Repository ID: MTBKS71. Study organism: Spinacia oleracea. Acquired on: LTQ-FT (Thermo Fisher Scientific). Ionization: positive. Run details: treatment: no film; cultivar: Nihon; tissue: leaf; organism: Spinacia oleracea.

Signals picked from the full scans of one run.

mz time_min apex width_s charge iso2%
614.255 27.62 3.5e4 7 - -
260.550 27.62 3.4e4 12 2 -
552.832 27.62 3.1e4 7 - -
691.063 27.65 2.8e4 15 - -
1103.531 27.85 2.9e4 13 1 -
1235.573 27.88 2.8e5 9 1 25
1252.600 27.88 3.7e4 9 1 -
679.370 27.88 3.0e4 11 1 -
1439.638 27.91 5.0e4 9 1 35
616.291 27.94 3.2e4 9 1 -
235.181 28.00 1.4e5 11 - -
235.181 28.06 1.5e5 27 - -
1103.530 28.09 1.1e5 9 1 20
679.370 28.09 4.7e4 9 1 -
1120.557 28.09 3.4e4 9 1 -
1307.593 28.25 9.9e4 8 1 28
505.098 28.43 5.0e5 8 1 2
1009.191 28.43 4.2e4 6 1 -
1039.203 28.48 5.5e4 8 1 -
535.108 28.53 1.9e6 9 1 3
1069.211 28.53 3.7e5 9 1 20
267.554 28.53 6.5e4 7 - -
178.372 28.53 3.6e4 9 3 -
1143.386 28.53 3.6e4 12 1 22
593.115 28.62 5.5e4 9 1 -
969.552 28.98 4.5e4 16 - -
969.151 28.98 3.4e4 24 - -
807.624 28.98 3.1e4 14 1 -
1409.626 29.01 1.8e5 10 1 30
600.296 29.01 1.4e5 8 1 -
807.959 29.01 9.6e4 22 2 -
807.792 29.01 8.0e4 22 3 -
808.294 29.01 6.1e4 22 - -
969.351 29.01 4.8e4 12 1 -
969.751 29.01 3.3e4 22 - -
235.181 29.08 1.6e5 62 1 -
379.039 29.08 3.6e4 1408 - -
1307.594 29.12 4.1e5 11 1 23
1308.097 29.12 6.6e4 9 - -
1324.623 29.12 5.3e4 13 1 23
